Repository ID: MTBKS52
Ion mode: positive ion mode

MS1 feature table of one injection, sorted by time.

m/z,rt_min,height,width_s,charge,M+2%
236.943,8.19,1.0e1,4,-,-
171.995,8.21,1.7e1,13,-,-
169.983,8.24,2.2e1,6,-,-
112.957,8.24,1.1e1,10,-,-
141.959,8.25,3.4e1,8,-,-
186.960,8.27,4.8e1,4,-,-
141.961,8.27,4.4e1,5,-,-
159.965,8.27,1.2e1,6,-,-
184.988,8.28,1.4e1,6,-,-
145.936,8.29,1.6e1,5,-,-
111.985,8.30,2.6e1,4,-,-
111.519,8.30,1.4e1,15,-,-
241.889,8.31,1.8e1,5,-,-
114.970,8.31,1.1e1,5,-,-
171.992,8.33,1.3e1,4,-,-
141.964,8.35,4.9e1,4,-,-
154.988,8.35,2.0e1,4,-,-
111.981,8.36,2.8e1,5,-,-
110.018,8.38,3.0e1,45,-,-
113.015,8.39,1.2e1,3,-,-
139.991,8.40,1.7e1,3,-,-
169.977,8.41,2.0e1,14,-,-
154.994,8.41,1.9e1,6,-,-
145.928,8.41,1.4e1,6,-,-
547.290,8.45,2.3e1,3,-,-
184.987,8.46,1.6e1,10,-,-
111.522,8.46,1.1e1,7,-,-
111.986,8.46,2.3e1,5,-,-
115.965,8.48,1.8e1,10,-,-
159.967,8.51,1.2e1,5,-,-
265.106,8.52,3.4e1,3,-,-
111.982,8.52,2.1e1,7,-,-
115.965,8.52,1.8e1,10,-,-
141.960,8.53,4.4e1,13,-,-
169.979,8.54,2.0e1,8,-,-
186.957,8.55,4.5e1,27,-,-
154.991,8.55,2.5e1,11,-,-
100.508,8.55,2.2e1,5,-,-
143.965,8.57,1.2e1,4,-,-
171.991,8.59,1.6e1,8,-,-
102.128,8.61,9.3e0,4,-,-
111.986,8.62,2.6e1,11,-,-
100.506,8.63,1.7e1,7,-,-
111.521,8.64,1.7e1,8,-,-
169.983,8.65,2.1e1,6,-,-
143.962,8.65,1.5e1,7,-,-
145.931,8.66,1.3e1,5,-,-
112.957,8.66,1.3e1,3,-,-
265.103,8.67,4.5e1,4,-,-
184.985,8.67,1.1e1,5,-,-
243.886,8.67,1.0e1,6,-,-
141.962,8.68,4.5e1,9,-,-
114.969,8.68,1.3e1,7,-,-
111.518,8.68,1.1e1,4,-,-
139.989,8.70,1.7e1,4,-,-
141.961,8.71,4.1e1,29,-,-
110.018,8.71,2.7e1,37,-,-
171.995,8.72,1.3e1,8,-,-
536.344,8.74,1.2e1,4,-,-
186.961,8.79,4.4e1,8,-,-
112.960,8.79,1.4e1,6,-,-
113.016,8.79,9.7e0,8,-,-
145.935,8.80,1.5e1,5,-,-
236.938,8.82,1.1e1,5,-,-
158.006,8.84,1.0e1,6,-,-
186.957,8.85,5.5e1,4,-,-
154.989,8.85,1.9e1,3,-,-
111.982,8.87,2.4e1,10,-,-
154.991,8.88,2.8e1,8,-,-
169.979,8.88,1.9e1,18,-,-
241.887,8.89,1.3e1,4,-,-
171.993,8.89,1.1e1,10,-,-
275.205,8.90,2.5e1,4,-,-
112.519,8.90,1.6e1,4,-,-
143.965,8.91,1.3e1,13,-,-
114.971,8.91,1.1e1,4,-,-
159.966,8.93,1.3e1,11,-,-
112.958,8.95,1.2e1,9,-,-
171.993,8.95,1.1e1,10,-,-
115.965,8.96,2.1e1,29,-,-
184.987,8.98,1.7e1,5,-,-
111.986,9.00,2.0e1,7,-,-
241.885,9.01,1.8e1,5,-,-
145.936,9.03,1.4e1,7,-,-
182.977,9.03,1.2e1,5,-,-
186.959,9.10,4.5e1,6,-,-
159.966,9.10,1.5e1,3,-,-
321.042,9.11,1.2e1,3,-,-
281.103,9.12,3.8e1,3,-,-
369.172,9.12,2.7e1,5,-,-
489.107,9.12,2.4e1,3,-,-
488.261,9.12,2.3e1,2,-,-
486.100,9.12,4.8e1,3,-,-
466.221,9.13,5.4e1,4,-,-
366.042,9.13,1.6e1,5,-,-
143.961,9.14,1.1e1,5,-,-
114.973,9.14,1.0e1,3,-,-
102.092,9.14,1.0e1,5,-,-
141.964,9.17,4.8e1,8,-,-
115.967,9.17,2.2e1,7,-,-
169.981,9.17,2.1e1,9,-,-
241.888,9.17,2.0e1,5,-,-
171.996,9.18,1.5e1,7,-,-
112.958,9.18,1.4e1,14,-,-
184.986,9.19,1.5e1,4,-,-
184.992,9.21,1.5e1,3,-,-
186.960,9.22,3.9e1,5,-,-
182.976,9.22,1.7e1,5,-,-
111.522,9.22,1.7e1,8,-,-
114.967,9.27,1.1e1,3,-,-
258.886,9.28,1.3e1,9,-,-
111.981,9.29,2.3e1,5,-,-
143.958,9.29,1.5e1,5,-,-
139.988,9.32,2.4e1,6,-,-
101.065,9.33,9.8e0,3,-,-
182.984,9.34,1.1e1,4,-,-
114.969,9.35,9.5e0,6,-,-
112.517,9.36,1.2e1,5,-,-
143.960,9.37,1.7e1,4,-,-
113.017,9.37,1.1e1,12,-,-
115.967,9.39,2.3e1,13,-,-
111.518,9.41,1.5e1,12,-,-
143.963,9.41,1.1e1,3,-,-
186.957,9.42,4.0e1,5,-,-
241.883,9.42,1.6e1,6,-,-
145.928,9.42,1.4e1,7,-,-
110.018,9.44,3.4e1,63,-,-
141.957,9.45,4.1e1,5,-,-
171.994,9.50,1.4e1,18,-,-
115.964,9.53,1.7e1,3,-,-
241.885,9.53,1.4e1,10,-,-
169.984,9.54,1.4e1,4,-,-
139.989,9.55,2.8e1,13,-,-
143.960,9.56,1.5e1,3,-,-
184.984,9.58,1.8e1,3,-,-
115.967,9.59,2.4e1,8,-,-
141.963,9.60,4.9e1,17,-,-
171.999,9.61,1.1e1,5,-,-
114.975,9.61,1.0e1,3,-,-
112.959,9.63,1.1e1,9,-,-
128.950,9.64,3.5e1,4,-,-
111.519,9.65,1.2e1,3,-,-
140.998,9.65,1.2e1,6,-,-
139.993,9.67,2.9e1,5,-,-
159.968,9.67,1.3e1,5,-,-
130.969,9.71,5.2e1,18,1,-
275.201,9.71,2.6e1,4,-,-
128.952,9.72,4.4e1,16,-,-
111.518,9.73,1.5e1,4,-,-
140.989,9.73,1.2e1,4,-,-
154.993,9.74,1.9e1,18,-,-
139.987,9.75,2.7e1,4,-,-
115.966,9.77,2.6e1,7,-,-
184.982,9.78,2.0e1,14,-,-
182.989,9.79,1.6e1,6,-,-
169.980,9.79,1.1e1,4,-,-
113.015,9.83,1.1e1,9,-,-
111.520,9.86,2.2e1,10,-,-
111.984,9.89,2.7e1,11,-,-
115.964,9.91,2.3e1,13,-,-
182.983,9.91,1.8e1,4,-,-
143.961,9.91,1.6e1,7,-,-
241.886,9.93,1.7e1,4,-,-
156.980,9.94,1.4e1,6,-,-
128.952,10.01,4.3e1,23,-,-
141.963,10.03,4.6e1,21,-,-
184.984,10.04,1.8e1,5,-,-
114.969,10.04,1.4e1,3,-,-
236.947,10.04,1.1e1,3,-,-
186.958,10.05,3.8e1,10,-,-
143.961,10.06,2.2e1,3,-,-
415.214,10.07,3.5e1,4,-,-
241.889,10.07,1.6e1,4,-,-
438.209,10.08,1.3e1,3,-,-
446.253,10.09,2.8e1,3,-,-
111.984,10.09,2.0e1,7,-,-
184.986,10.11,2.2e1,6,-,-
143.957,10.12,1.7e1,6,-,-
111.519,10.14,2.0e1,7,-,-
140.996,10.14,1.0e1,5,-,-
117.959,10.15,1.3e1,5,-,-
154.989,10.17,2.4e1,9,-,-
347.302,10.17,1.2e1,3,-,-
360.312,10.18,4.1e1,4,-,-
135.119,10.18,1.6e1,3,-,-
191.183,10.20,1.1e1,4,-,-
143.961,10.21,1.6e1,8,-,-
111.521,10.21,2.2e1,5,-,-
139.989,10.23,2.3e1,6,-,-
487.251,10.23,1.1e1,3,-,-
140.988,10.23,1.1e1,4,-,-
112.517,10.24,1.3e1,10,-,-
130.968,10.26,3.9e1,21,-,-
295.229,10.26,1.2e1,7,-,-
169.979,10.27,1.5e1,9,-,-
346.297,10.27,5.1e1,4,-,-
382.262,10.27,3.1e1,4,-,-
335.222,10.27,1.9e1,4,-,-
171.993,10.27,1.3e1,4,-,-
360.308,10.28,3.9e1,5,-,-
